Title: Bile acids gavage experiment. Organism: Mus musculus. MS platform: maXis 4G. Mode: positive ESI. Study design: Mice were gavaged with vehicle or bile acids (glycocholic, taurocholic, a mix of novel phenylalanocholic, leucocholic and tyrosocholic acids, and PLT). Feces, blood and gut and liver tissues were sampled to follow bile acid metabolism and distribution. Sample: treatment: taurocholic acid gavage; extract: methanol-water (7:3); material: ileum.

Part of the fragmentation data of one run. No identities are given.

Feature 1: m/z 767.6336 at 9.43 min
[146.983,0.02]; [184.074,0.02]; [367.317,0.58]; [368.318,0.14]; [423.305,1.00]; [424.310,0.21]; [425.314,0.03]

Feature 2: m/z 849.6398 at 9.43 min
[423.306,0.27]; [424.312,0.10]; [449.322,1.00]; [450.325,0.28]; [451.331,0.06]; [846.490,0.03]; [847.499,0.02]

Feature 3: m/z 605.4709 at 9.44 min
[133.051,0.02]; [142.942,0.02]; [155.107,0.02]; [196.110,0.02]; [237.119,0.02]; [277.129,0.02]; [307.170,0.02]; [307.220,0.34]; [308.223,0.04]; [309.120,0.03]; [321.236,0.16]; [322.236,0.06]; [391.242,0.02]; [605.471,1.00]

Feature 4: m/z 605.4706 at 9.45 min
[137.061,0.01]; [181.082,0.01]; [211.096,0.01]; [223.096,0.01]; [237.107,0.01]; [251.128,0.01]; [293.165,0.01]; [307.221,0.33]; [308.227,0.09]; [309.116,0.02]; [321.237,0.18]; [322.242,0.06]; [603.468,0.01]; [605.472,1.00]

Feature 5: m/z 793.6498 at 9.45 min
[184.074,0.04]; [191.123,0.02]; [367.177,0.03]; [367.317,0.26]; [368.317,0.08]; [423.307,0.02]; [449.323,1.00]; [450.324,0.28]; [451.325,0.06]

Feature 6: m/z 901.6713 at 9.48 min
[191.129,0.03]; [449.319,0.33]; [450.322,0.05]; [475.334,1.00]; [476.342,0.32]; [477.353,0.04]

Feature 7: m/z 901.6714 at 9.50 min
[133.088,0.03]; [148.113,0.03]; [177.003,0.04]; [177.110,0.03]; [227.124,0.03]; [385.278,0.02]; [447.300,0.03]; [448.289,0.03]; [449.324,0.27]; [450.327,0.11]; [451.333,0.02]; [475.337,1.00]; [476.338,0.26]; [477.344,0.05]

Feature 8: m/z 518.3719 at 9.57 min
[135.007,0.03]; [205.032,0.03]; [237.092,0.03]; [249.067,0.07]; [290.093,0.03]; [305.126,0.17]; [306.134,0.06]; [361.191,1.00]; [362.191,0.23]; [363.201,0.05]; [417.254,0.64]; [418.258,0.09]; [473.315,0.14]; [474.321,0.08]

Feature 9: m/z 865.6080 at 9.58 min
[184.073,0.07]; [192.126,0.05]; [218.923,0.07]; [389.301,0.09]; [393.183,0.05]; [393.219,0.05]; [393.297,0.48]; [394.305,0.07]; [397.176,0.05]; [405.187,0.06]; [495.298,1.00]; [496.296,0.21]; [497.299,0.13]; [865.619,0.12]

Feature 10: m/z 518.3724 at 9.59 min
[135.007,0.04]; [147.119,0.03]; [181.077,0.03]; [209.116,0.03]; [249.060,0.04]; [305.126,0.31]; [306.130,0.04]; [361.191,1.00]; [362.197,0.21]; [417.257,0.26]; [418.254,0.10]; [419.265,0.03]; [473.318,0.07]; [474.323,0.06]

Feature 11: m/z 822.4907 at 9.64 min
[132.105,0.08]; [148.008,0.13]; [184.077,0.33]; [226.958,0.11]; [401.130,0.08]; [481.278,0.09]; [502.257,0.43]; [503.259,0.11]; [520.267,0.32]; [523.263,0.08]; [699.489,0.09]; [818.605,0.08]; [820.484,0.10]; [822.493,1.00]

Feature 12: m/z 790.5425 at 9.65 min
[119.088,0.05]; [164.012,0.09]; [184.074,1.00]; [185.079,0.14]; [605.552,0.06]; [606.544,0.07]; [646.482,0.06]; [647.503,0.05]; [649.525,0.18]; [650.522,0.07]; [651.528,0.07]; [744.469,0.05]; [786.510,0.06]; [787.515,0.07]

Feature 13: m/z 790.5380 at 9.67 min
[133.087,0.13]; [135.005,0.06]; [164.012,0.12]; [184.075,1.00]; [185.076,0.08]; [187.151,0.07]; [451.265,0.05]; [482.286,0.05]; [605.556,0.10]; [606.547,0.05]; [646.488,0.08]; [649.523,0.28]; [650.519,0.10]; [787.505,0.06]

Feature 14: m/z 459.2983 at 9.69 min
[85.033,0.07]; [133.108,0.07]; [137.113,0.08]; [147.081,0.08]; [147.120,0.08]; [155.006,0.07]; [235.018,0.07]; [235.052,0.95]; [236.057,0.18]; [291.114,1.00]; [339.299,0.07]; [347.177,0.61]; [348.180,0.23]; [397.324,0.07]

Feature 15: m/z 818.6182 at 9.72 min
[133.092,0.08]; [148.006,0.15]; [161.136,0.08]; [184.075,1.00]; [226.956,0.08]; [335.259,0.08]; [337.267,0.09]; [481.281,0.83]; [482.287,0.41]; [502.260,0.16]; [520.268,0.15]; [538.261,0.08]; [800.505,0.09]; [801.514,0.12]

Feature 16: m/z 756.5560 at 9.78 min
[101.106,0.08]; [163.074,0.10]; [181.092,0.07]; [184.035,0.07]; [184.075,1.00]; [197.079,0.07]; [205.084,0.08]; [213.116,0.07]; [235.134,0.07]; [316.199,0.07]; [323.145,0.08]; [409.189,0.07]; [551.503,0.07]; [756.558,0.39]

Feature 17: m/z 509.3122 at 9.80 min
[137.061,0.04]; [137.103,0.04]; [142.939,0.07]; [167.037,0.04]; [170.981,0.06]; [195.104,0.05]; [209.084,0.04]; [237.112,0.04]; [249.110,0.03]; [263.126,0.04]; [294.205,0.04]; [321.169,0.04]; [465.228,0.10]; [509.315,1.00]

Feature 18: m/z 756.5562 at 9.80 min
[121.071,0.02]; [126.064,0.02]; [184.075,0.23]; [191.134,0.03]; [221.080,0.02]; [293.168,0.02]; [293.200,0.02]; [299.108,0.02]; [383.166,0.02]; [437.212,0.02]; [474.206,0.02]; [481.279,0.02]; [497.248,0.02]; [756.561,1.00]

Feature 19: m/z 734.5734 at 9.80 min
[184.075,0.60]; [264.269,0.18]; [265.265,0.17]; [272.258,0.19]; [282.280,0.67]; [283.279,0.10]; [300.286,0.29]; [536.497,0.22]; [537.507,0.12]; [554.513,1.00]; [555.514,0.41]; [556.540,0.06]; [572.524,0.33]; [573.529,0.17]

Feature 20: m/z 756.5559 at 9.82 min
[125.007,0.01]; [135.004,0.01]; [147.989,0.01]; [184.074,0.11]; [197.080,0.01]; [239.124,0.01]; [269.219,0.01]; [321.125,0.01]; [325.114,0.01]; [346.259,0.01]; [351.158,0.01]; [481.259,0.01]; [573.485,0.01]; [756.559,1.00]

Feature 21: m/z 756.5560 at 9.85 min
[123.048,0.01]; [125.005,0.01]; [133.091,0.01]; [146.983,0.01]; [159.136,0.01]; [164.083,0.01]; [166.093,0.01]; [184.074,0.11]; [199.096,0.01]; [237.112,0.01]; [407.225,0.01]; [483.245,0.01]; [576.485,0.01]; [756.558,1.00]

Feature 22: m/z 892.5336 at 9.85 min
[103.077,0.07]; [121.064,0.06]; [167.118,0.07]; [213.105,0.08]; [235.153,0.06]; [343.223,0.06]; [359.261,0.06]; [505.230,0.21]; [756.561,1.00]; [757.555,0.31]; [822.495,0.22]; [823.497,0.16]; [824.488,0.12]; [890.488,0.12]

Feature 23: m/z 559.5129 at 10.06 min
[125.020,0.03]; [135.006,0.05]; [142.940,0.08]; [201.921,0.03]; [222.119,0.03]; [247.098,0.03]; [309.160,0.03]; [311.163,0.03]; [342.104,0.03]; [395.144,0.03]; [461.411,0.03]; [465.269,0.03]; [557.449,0.05]; [559.513,1.00]

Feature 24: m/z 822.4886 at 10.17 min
[83.057,0.07]; [148.007,0.13]; [184.075,0.09]; [224.873,0.09]; [226.954,0.10]; [237.105,0.07]; [365.134,0.09]; [520.282,0.08]; [520.320,0.07]; [542.242,0.29]; [543.253,0.08]; [559.510,0.10]; [756.566,0.07]; [822.487,1.00]

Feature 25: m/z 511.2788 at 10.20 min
[121.062,0.06]; [123.046,0.08]; [134.104,0.05]; [142.940,1.00]; [144.940,0.12]; [165.092,0.05]; [170.984,0.09]; [221.111,0.07]; [256.264,0.26]; [279.105,0.05]; [283.266,0.06]; [335.154,0.06]; [465.228,0.10]; [511.278,0.11]

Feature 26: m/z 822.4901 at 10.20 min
[117.095,0.06]; [148.006,0.15]; [159.137,0.07]; [184.075,0.18]; [208.104,0.08]; [226.949,0.07]; [260.944,0.07]; [275.164,0.06]; [295.169,0.07]; [365.192,0.08]; [449.261,0.09]; [542.247,0.14]; [779.537,0.07]; [822.484,1.00]

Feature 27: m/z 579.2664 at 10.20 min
[142.938,0.41]; [149.133,0.06]; [151.140,0.05]; [164.923,1.00]; [179.108,0.06]; [181.091,0.08]; [205.088,0.07]; [248.139,0.05]; [251.119,0.06]; [281.294,0.06]; [282.281,0.11]; [466.236,0.05]; [511.278,0.07]; [520.462,0.05]

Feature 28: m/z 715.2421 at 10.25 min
[138.069,0.08]; [142.942,0.20]; [153.056,0.07]; [164.921,0.82]; [226.951,0.08]; [232.908,1.00]; [234.907,0.09]; [252.265,0.09]; [264.271,0.50]; [281.139,0.08]; [283.282,0.09]; [293.148,0.07]; [511.278,0.09]; [518.499,0.15]

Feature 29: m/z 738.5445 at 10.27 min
[115.079,0.07]; [118.101,0.06]; [158.965,0.08]; [164.924,0.12]; [184.074,0.08]; [223.129,0.06]; [280.001,0.07]; [291.268,0.06]; [345.195,0.07]; [365.177,0.06]; [421.248,0.06]; [465.254,0.07]; [667.514,0.08]; [738.549,1.00]

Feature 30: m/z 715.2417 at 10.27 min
[142.945,0.12]; [164.922,0.78]; [166.918,0.10]; [183.066,0.07]; [232.906,1.00]; [252.264,0.14]; [264.268,0.42]; [265.267,0.12]; [300.891,0.18]; [337.161,0.08]; [421.198,0.08]; [511.290,0.12]; [518.485,0.08]; [698.587,0.11]

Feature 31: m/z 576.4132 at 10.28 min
[124.090,0.06]; [135.007,0.07]; [142.939,0.36]; [164.922,1.00]; [213.133,0.07]; [226.951,0.08]; [235.131,0.06]; [307.113,0.11]; [363.169,0.28]; [364.173,0.22]; [419.233,0.26]; [420.246,0.06]; [475.303,0.06]; [573.506,0.07]

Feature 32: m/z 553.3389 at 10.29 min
[142.940,1.00]; [144.936,0.08]; [193.127,0.05]; [226.044,0.05]; [251.127,0.09]; [298.349,0.07]; [441.214,0.23]; [442.207,0.06]; [443.219,0.04]; [497.278,0.71]; [498.279,0.42]; [499.280,0.06]; [550.625,0.91]; [551.630,0.39]

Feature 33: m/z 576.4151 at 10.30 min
[135.004,0.10]; [135.042,0.05]; [142.941,0.29]; [164.922,1.00]; [181.086,0.07]; [183.082,0.05]; [319.130,0.08]; [363.170,0.33]; [364.167,0.07]; [419.232,0.13]; [465.238,0.06]; [475.296,0.10]; [487.413,0.06]; [574.499,0.11]

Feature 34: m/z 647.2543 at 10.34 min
[123.048,0.02]; [142.941,0.37]; [149.138,0.03]; [151.073,0.03]; [160.951,0.03]; [164.921,1.00]; [166.918,0.03]; [232.908,0.37]; [233.059,0.02]; [250.918,0.02]; [361.162,0.04]; [417.296,0.02]; [511.300,0.03]; [512.285,0.02]

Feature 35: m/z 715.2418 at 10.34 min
[129.104,0.07]; [135.001,0.10]; [142.940,0.21]; [164.920,0.90]; [181.089,0.07]; [210.926,0.08]; [232.906,1.00]; [233.916,0.07]; [252.243,0.07]; [264.259,0.09]; [300.898,0.25]; [409.121,0.07]; [511.280,0.08]; [579.264,0.09]

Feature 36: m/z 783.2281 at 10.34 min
[120.970,0.10]; [135.003,0.11]; [137.054,0.07]; [158.963,0.11]; [164.010,0.11]; [164.920,0.32]; [177.085,0.09]; [184.075,0.24]; [232.907,1.00]; [234.914,0.08]; [300.900,0.07]; [511.270,0.07]; [647.270,0.08]; [781.184,0.12]

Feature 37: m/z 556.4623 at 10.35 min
[122.036,0.40]; [139.117,0.39]; [142.939,0.90]; [153.054,0.40]; [177.094,0.40]; [181.084,0.53]; [211.089,0.65]; [223.092,0.65]; [251.126,0.43]; [268.264,0.43]; [291.108,0.43]; [311.292,0.70]; [433.210,0.40]; [497.268,1.00]

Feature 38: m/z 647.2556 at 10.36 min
[108.091,0.03]; [142.939,0.34]; [143.942,0.04]; [162.049,0.02]; [164.923,1.00]; [165.920,0.03]; [166.917,0.08]; [193.092,0.02]; [232.906,0.57]; [233.906,0.03]; [295.144,0.03]; [481.338,0.03]; [511.287,0.03]; [645.499,0.03]

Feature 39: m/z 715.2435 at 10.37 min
[103.078,0.05]; [142.940,0.06]; [164.921,0.68]; [193.087,0.05]; [195.106,0.05]; [210.090,0.04]; [216.916,0.05]; [226.946,0.06]; [232.908,1.00]; [253.140,0.06]; [264.269,0.05]; [300.892,0.11]; [314.998,0.06]; [592.315,0.04]

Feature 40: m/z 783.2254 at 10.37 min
[142.942,0.14]; [146.982,0.07]; [158.962,0.10]; [164.922,0.88]; [184.074,0.38]; [210.925,0.10]; [226.960,0.08]; [232.907,1.00]; [300.893,0.16]; [325.160,0.08]; [647.244,0.08]; [743.436,0.08]; [780.516,0.08]; [781.187,0.07]

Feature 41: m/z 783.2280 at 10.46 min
[142.942,0.21]; [158.967,0.12]; [164.923,0.57]; [177.111,0.07]; [181.084,0.12]; [184.080,0.23]; [221.116,0.10]; [226.954,0.14]; [232.908,1.00]; [234.908,0.07]; [237.113,0.09]; [300.902,0.26]; [368.883,0.14]; [511.280,0.11]

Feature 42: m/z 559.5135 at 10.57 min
[86.103,0.08]; [111.084,0.06]; [121.106,0.09]; [135.010,0.11]; [155.108,0.06]; [235.159,0.07]; [255.161,0.06]; [264.265,0.27]; [293.134,0.06]; [309.172,0.06]; [325.204,0.06]; [355.179,0.06]; [557.453,0.07]; [559.515,1.00]

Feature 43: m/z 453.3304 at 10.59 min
[80.958,0.08]; [113.009,0.07]; [134.017,0.06]; [135.005,0.14]; [169.027,0.06]; [175.042,0.06]; [187.034,1.00]; [188.039,0.15]; [189.051,0.06]; [196.105,0.07]; [205.046,0.07]; [221.035,0.08]; [335.209,0.06]; [363.138,0.06]

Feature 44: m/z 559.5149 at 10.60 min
[99.050,0.05]; [135.002,0.07]; [136.115,0.05]; [139.082,0.05]; [155.104,0.05]; [159.119,0.06]; [237.103,0.08]; [253.146,0.08]; [264.267,0.24]; [327.186,0.05]; [328.128,0.05]; [461.401,0.05]; [557.406,0.05]; [559.512,1.00]

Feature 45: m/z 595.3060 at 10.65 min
[124.096,0.06]; [142.940,1.00]; [144.932,0.09]; [164.922,0.19]; [193.077,0.07]; [195.096,0.10]; [221.109,0.06]; [237.105,0.15]; [255.118,0.07]; [262.874,0.06]; [265.105,0.06]; [293.182,0.09]; [325.156,0.06]; [511.269,0.09]

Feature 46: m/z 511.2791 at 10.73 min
[88.081,0.06]; [123.042,0.07]; [142.942,1.00]; [144.938,0.09]; [160.948,0.08]; [176.039,0.06]; [197.079,0.06]; [202.133,0.08]; [208.106,0.06]; [256.264,0.16]; [283.159,0.07]; [283.266,0.21]; [466.239,0.07]; [509.266,0.07]

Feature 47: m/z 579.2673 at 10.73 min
[122.076,0.03]; [142.943,0.37]; [163.078,0.04]; [164.922,1.00]; [166.920,0.10]; [177.081,0.04]; [179.074,0.07]; [210.118,0.04]; [233.146,0.04]; [249.105,0.04]; [282.278,0.10]; [291.246,0.04]; [323.135,0.03]; [577.320,0.03]

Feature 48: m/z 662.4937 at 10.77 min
[109.071,0.05]; [111.014,0.05]; [135.005,0.11]; [137.099,0.07]; [169.128,0.05]; [181.084,0.09]; [305.218,0.05]; [315.196,0.05]; [361.196,0.05]; [391.242,0.05]; [591.506,0.05]; [594.506,1.00]; [595.503,0.34]; [660.510,0.06]

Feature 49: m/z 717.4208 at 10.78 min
[142.945,0.07]; [151.111,0.10]; [164.922,0.53]; [166.919,0.07]; [193.157,0.07]; [210.922,0.12]; [232.907,0.63]; [300.900,0.08]; [304.853,0.06]; [441.225,0.08]; [497.277,1.00]; [498.283,0.42]; [499.304,0.08]; [717.418,0.37]

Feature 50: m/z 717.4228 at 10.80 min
[142.940,0.22]; [158.966,0.08]; [164.922,0.99]; [166.923,0.07]; [210.929,0.07]; [232.907,1.00]; [300.896,0.07]; [369.186,0.07]; [441.216,0.08]; [497.278,0.70]; [498.275,0.26]; [511.283,0.08]; [594.507,0.07]; [717.429,0.17]

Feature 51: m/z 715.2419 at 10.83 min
[142.942,0.07]; [164.922,0.53]; [166.927,0.10]; [178.125,0.07]; [210.915,0.06]; [223.084,0.07]; [232.907,1.00]; [250.927,0.07]; [311.139,0.06]; [442.219,0.08]; [497.271,0.31]; [643.548,0.07]; [644.513,0.09]; [645.534,0.09]

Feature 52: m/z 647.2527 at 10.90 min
[135.001,0.05]; [142.943,0.21]; [164.921,1.00]; [200.956,0.05]; [232.905,0.40]; [237.125,0.04]; [253.105,0.06]; [273.133,0.05]; [333.278,0.04]; [407.209,0.04]; [452.231,0.04]; [589.392,0.04]; [645.527,0.05]; [645.609,0.05]

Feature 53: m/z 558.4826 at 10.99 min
[90.980,0.05]; [101.075,0.05]; [135.003,0.12]; [147.005,0.06]; [176.065,0.05]; [197.079,0.10]; [235.136,0.09]; [256.126,0.08]; [275.158,0.05]; [283.136,0.05]; [288.128,0.05]; [418.250,0.05]; [501.439,0.09]; [558.484,1.00]

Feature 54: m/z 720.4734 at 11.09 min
[142.939,0.06]; [160.012,0.07]; [164.091,0.07]; [200.960,0.07]; [233.917,0.06]; [253.144,0.10]; [270.995,0.07]; [275.191,0.06]; [341.203,0.07]; [354.168,0.06]; [543.545,0.07]; [584.499,1.00]; [585.459,0.11]; [585.503,0.47]

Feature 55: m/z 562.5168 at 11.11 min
[135.116,0.03]; [252.269,0.11]; [262.253,0.07]; [263.251,0.03]; [264.268,1.00]; [265.101,0.03]; [265.272,0.27]; [282.278,0.12]; [283.281,0.05]; [289.178,0.04]; [293.141,0.04]; [323.170,0.03]; [559.520,0.06]; [560.519,0.10]

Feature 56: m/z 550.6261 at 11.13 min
[101.059,0.03]; [121.103,0.03]; [137.054,0.03]; [142.941,0.16]; [157.094,0.04]; [195.099,0.05]; [205.082,0.03]; [266.143,0.03]; [281.292,0.03]; [298.353,0.05]; [299.353,0.03]; [371.214,0.03]; [481.272,0.05]; [550.623,1.00]

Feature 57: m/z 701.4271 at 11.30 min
[193.079,0.11]; [211.095,0.11]; [226.950,0.12]; [263.123,0.15]; [316.075,0.09]; [334.119,0.07]; [355.066,0.07]; [637.461,0.09]; [645.361,1.00]; [646.319,0.08]; [646.365,0.59]; [647.365,0.16]; [699.556,0.08]; [701.422,0.09]

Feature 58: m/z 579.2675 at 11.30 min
[132.989,0.08]; [137.094,0.07]; [142.917,0.07]; [142.942,0.28]; [164.921,1.00]; [197.080,0.10]; [205.078,0.07]; [217.116,0.08]; [223.092,0.08]; [235.127,0.07]; [237.110,0.11]; [282.282,0.09]; [409.206,0.08]; [511.267,0.13]

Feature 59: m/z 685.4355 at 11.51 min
[97.070,0.09]; [135.006,0.09]; [165.083,0.07]; [236.126,0.07]; [283.205,0.09]; [295.171,0.07]; [309.217,0.07]; [313.146,0.08]; [325.169,0.08]; [383.268,0.07]; [442.219,0.07]; [481.281,0.11]; [619.458,0.08]; [685.428,1.00]

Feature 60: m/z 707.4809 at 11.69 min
[165.085,0.06]; [295.117,0.07]; [337.163,0.06]; [437.207,0.11]; [495.258,0.07]; [607.398,0.09]; [608.400,0.07]; [639.436,0.07]; [639.492,1.00]; [640.432,0.06]; [640.499,0.25]; [641.503,0.07]; [643.520,0.10]; [663.446,0.08]

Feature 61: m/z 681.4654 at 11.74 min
[90.981,0.17]; [123.046,0.08]; [134.019,0.07]; [237.109,0.06]; [251.087,0.06]; [270.980,0.07]; [293.128,0.07]; [325.153,0.11]; [367.204,0.06]; [551.323,0.13]; [613.420,0.08]; [613.478,1.00]; [614.478,0.33]; [615.498,0.10]

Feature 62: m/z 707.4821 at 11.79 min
[111.118,0.08]; [123.046,0.15]; [135.004,0.07]; [175.139,0.07]; [177.111,0.08]; [209.077,0.06]; [237.105,0.08]; [350.211,0.07]; [359.253,0.16]; [421.089,0.07]; [495.268,0.06]; [639.493,1.00]; [640.502,0.41]; [641.489,0.07]

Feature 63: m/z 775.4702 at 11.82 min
[162.058,0.07]; [176.988,0.06]; [184.078,0.08]; [249.095,0.06]; [262.089,0.08]; [263.086,0.06]; [277.202,0.08]; [317.221,0.07]; [379.168,0.07]; [395.170,0.07]; [455.221,0.08]; [639.487,1.00]; [640.491,0.42]; [641.496,0.17]

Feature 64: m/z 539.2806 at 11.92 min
[123.047,0.09]; [135.007,0.11]; [209.090,0.09]; [252.267,0.35]; [253.136,0.13]; [256.264,0.15]; [264.270,1.00]; [265.271,0.14]; [282.277,0.25]; [283.284,0.17]; [284.295,0.08]; [293.140,0.07]; [379.202,0.07]; [537.610,0.08]

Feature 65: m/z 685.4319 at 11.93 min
[123.046,0.01]; [181.082,0.01]; [481.262,0.01]; [614.480,0.01]; [685.433,1.00]

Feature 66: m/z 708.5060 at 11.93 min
[223.091,0.06]; [495.263,0.62]; [496.270,0.13]; [551.324,0.70]; [552.333,0.39]; [553.325,0.15]; [607.389,1.00]; [608.394,0.39]; [609.398,0.10]; [639.490,0.54]; [640.496,0.17]; [663.446,0.59]; [664.457,0.23]; [665.459,0.12]

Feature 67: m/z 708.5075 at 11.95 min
[439.198,0.15]; [440.216,0.04]; [495.264,0.65]; [496.268,0.26]; [551.326,1.00]; [552.327,0.33]; [553.339,0.08]; [607.388,0.93]; [608.389,0.35]; [639.493,0.17]; [640.479,0.06]; [663.450,0.51]; [664.455,0.29]; [665.456,0.04]

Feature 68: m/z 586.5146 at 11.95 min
[135.006,0.15]; [200.944,0.06]; [209.081,0.05]; [237.100,0.07]; [241.073,0.07]; [253.099,0.05]; [263.120,0.06]; [264.269,0.05]; [281.133,0.06]; [586.518,1.00]

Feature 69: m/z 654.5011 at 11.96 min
[123.045,0.07]; [149.027,0.06]; [181.095,0.06]; [211.085,0.05]; [237.106,0.12]; [279.123,0.10]; [295.116,0.07]; [375.142,0.05]; [423.250,0.05]; [586.515,1.00]; [587.531,0.31]

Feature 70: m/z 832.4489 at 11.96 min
[131.076,0.05]; [158.965,0.26]; [172.129,0.08]; [173.073,0.19]; [226.924,0.07]; [226.951,1.00]; [235.124,0.05]; [239.090,0.05]; [249.106,0.05]; [251.134,0.05]; [270.983,0.09]; [295.149,0.06]; [460.218,0.05]; [560.490,0.06]

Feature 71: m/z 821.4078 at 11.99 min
[145.029,0.03]; [156.134,0.04]; [157.143,0.04]; [177.075,0.03]; [265.096,0.03]; [381.042,0.03]; [560.507,0.03]; [685.279,0.03]; [685.432,1.00]; [686.436,0.46]; [687.447,0.12]; [744.623,0.03]; [751.499,0.03]

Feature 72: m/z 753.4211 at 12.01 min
[88.118,0.08]; [123.047,0.06]; [148.007,0.08]; [325.150,0.08]; [495.266,0.09]; [551.323,0.13]; [552.315,0.07]; [607.414,0.10]; [663.447,0.14]; [664.451,0.11]; [685.433,1.00]; [686.430,0.31]; [687.464,0.12]; [709.384,0.08]

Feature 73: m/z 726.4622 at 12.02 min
[685.432,1.00]; [686.435,0.44]; [687.439,0.11]

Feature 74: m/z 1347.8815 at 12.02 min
[148.009,0.05]; [181.124,0.03]; [664.455,0.05]; [665.471,0.03]; [685.432,1.00]; [686.441,0.40]; [687.446,0.13]; [689.454,0.03]; [1347.873,0.16]

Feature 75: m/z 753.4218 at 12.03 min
[90.096,0.07]; [137.058,0.09]; [237.109,0.07]; [283.111,0.07]; [480.220,0.06]; [481.263,0.09]; [551.327,0.10]; [663.450,0.06]; [664.453,0.08]; [685.431,1.00]; [686.433,0.68]; [687.438,0.10]; [709.377,0.09]; [711.366,0.10]

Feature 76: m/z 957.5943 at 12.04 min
[158.970,0.07]; [226.951,0.48]; [227.957,0.06]; [291.153,0.06]; [293.132,0.32]; [293.172,0.19]; [294.941,0.12]; [295.149,1.00]; [296.155,0.14]; [297.169,0.07]; [298.173,0.07]; [299.110,0.05]; [685.437,0.10]; [687.456,0.05]

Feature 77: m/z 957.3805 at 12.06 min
[158.968,0.07]; [226.951,0.84]; [237.111,0.09]; [291.122,0.06]; [293.135,0.24]; [293.174,0.11]; [294.141,0.06]; [294.941,0.06]; [295.149,1.00]; [296.123,0.06]; [296.152,0.14]; [297.119,0.07]; [297.164,0.08]; [685.438,0.10]

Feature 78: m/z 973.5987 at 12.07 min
[182.096,0.07]; [307.114,0.09]; [307.150,0.13]; [307.205,0.08]; [308.158,0.07]; [309.126,0.32]; [309.157,0.35]; [309.213,0.10]; [310.166,0.07]; [311.145,1.00]; [311.270,0.09]; [312.142,0.24]; [313.155,0.20]; [685.424,0.09]

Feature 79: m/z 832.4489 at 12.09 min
[84.085,0.07]; [158.965,0.30]; [166.113,0.06]; [171.149,0.07]; [173.081,0.11]; [191.130,0.06]; [226.950,1.00]; [237.116,0.08]; [294.924,0.07]; [298.035,0.06]; [303.096,0.08]; [560.075,0.06]; [560.504,0.14]; [561.510,0.08]

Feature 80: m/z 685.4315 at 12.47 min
[124.051,0.05]; [183.095,0.04]; [197.081,0.03]; [203.061,0.03]; [208.072,0.03]; [263.129,0.03]; [301.207,0.03]; [343.226,0.03]; [409.217,0.03]; [615.414,0.04]; [615.500,0.33]; [616.492,0.25]; [617.497,0.06]; [685.434,1.00]

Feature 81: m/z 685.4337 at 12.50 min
[135.003,0.05]; [176.071,0.07]; [197.077,0.07]; [247.056,0.06]; [253.105,0.06]; [267.120,0.05]; [295.158,0.05]; [397.181,0.05]; [411.162,0.05]; [481.269,0.04]; [615.496,0.55]; [616.493,0.17]; [618.499,0.05]; [685.431,1.00]

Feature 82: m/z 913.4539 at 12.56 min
[153.083,0.07]; [158.969,0.12]; [226.952,1.00]; [227.949,0.06]; [237.118,0.06]; [240.963,0.06]; [294.940,0.23]; [295.117,0.07]; [309.114,0.08]; [311.168,0.06]; [355.180,0.07]; [477.157,0.06]; [664.205,0.07]; [911.471,0.07]

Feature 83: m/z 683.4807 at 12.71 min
[209.074,0.04]; [223.094,0.05]; [272.980,0.05]; [299.065,0.04]; [349.245,0.04]; [359.266,0.05]; [381.181,0.04]; [415.061,0.04]; [615.493,1.00]; [616.495,0.31]; [617.505,0.09]; [617.561,0.05]; [618.499,0.05]; [663.455,0.05]

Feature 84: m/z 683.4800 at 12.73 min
[177.089,0.04]; [191.101,0.04]; [194.055,0.04]; [222.082,0.04]; [281.172,0.04]; [299.059,0.04]; [311.192,0.04]; [323.153,0.05]; [355.070,0.04]; [427.205,0.04]; [439.190,0.04]; [615.494,1.00]; [616.498,0.37]; [617.503,0.07]

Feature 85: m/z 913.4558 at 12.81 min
[137.060,0.05]; [158.964,0.11]; [160.038,0.05]; [215.031,0.04]; [223.094,0.06]; [226.951,1.00]; [252.974,0.05]; [253.101,0.11]; [270.980,0.04]; [294.942,0.11]; [314.971,0.04]; [377.224,0.06]; [641.509,0.05]; [911.512,0.07]

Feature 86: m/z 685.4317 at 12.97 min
[156.994,0.08]; [179.099,0.07]; [206.097,0.07]; [226.953,0.07]; [299.110,0.07]; [329.243,0.07]; [341.153,0.07]; [344.179,0.07]; [365.191,0.07]; [481.263,0.14]; [484.269,0.07]; [615.494,0.14]; [616.489,0.11]; [685.436,1.00]

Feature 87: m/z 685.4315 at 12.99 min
[95.095,0.07]; [121.064,0.07]; [229.078,0.09]; [267.116,0.09]; [283.010,0.07]; [291.152,0.11]; [293.132,0.07]; [309.130,0.08]; [334.292,0.07]; [365.187,0.08]; [481.274,0.07]; [483.264,0.08]; [616.558,0.07]; [685.436,1.00]

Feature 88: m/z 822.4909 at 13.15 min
[135.004,0.05]; [184.073,0.08]; [221.118,0.06]; [226.954,0.07]; [309.165,0.06]; [335.185,0.05]; [351.215,0.05]; [443.245,0.06]; [486.151,0.05]; [520.259,0.05]; [542.246,0.17]; [617.238,0.05]; [820.629,0.05]; [822.497,1.00]

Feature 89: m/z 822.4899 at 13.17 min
[123.085,0.06]; [129.095,0.05]; [158.964,0.08]; [184.071,0.11]; [428.254,0.04]; [439.247,0.05]; [502.259,0.06]; [520.270,0.05]; [542.251,0.15]; [543.249,0.07]; [544.262,0.05]; [781.552,0.05]; [819.524,0.07]; [822.491,1.00]

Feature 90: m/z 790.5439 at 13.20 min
[153.128,0.04]; [164.010,0.11]; [184.074,1.00]; [185.077,0.14]; [463.220,0.04]; [604.532,0.04]; [605.554,0.24]; [606.547,0.08]; [646.490,0.05]; [647.514,0.05]; [649.522,0.12]; [651.525,0.05]; [788.504,0.04]; [790.537,0.05]

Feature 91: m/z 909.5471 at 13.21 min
[106.071,0.05]; [141.163,0.05]; [177.106,0.06]; [192.125,0.06]; [226.957,0.07]; [283.018,1.00]; [284.022,0.11]; [326.059,0.07]; [509.204,0.05]; [631.587,0.05]; [649.513,0.19]; [650.512,0.07]; [907.557,0.07]; [909.554,0.11]

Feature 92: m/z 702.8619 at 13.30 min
[90.981,0.03]; [158.965,0.29]; [184.074,0.22]; [200.958,0.03]; [226.951,1.00]; [227.956,0.04]; [279.123,0.02]; [294.950,0.05]; [362.877,0.02]; [362.926,0.22]; [394.904,0.03]; [430.923,0.05]; [574.862,0.02]

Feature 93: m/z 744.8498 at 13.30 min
[184.075,0.07]; [200.953,1.00]; [226.953,0.23]; [268.946,0.08]; [336.924,0.79]; [352.915,0.06]; [378.924,0.12]; [404.906,0.17]; [405.913,0.06]; [430.913,0.06]; [445.889,0.07]; [472.904,0.12]; [514.837,0.08]; [540.905,0.07]
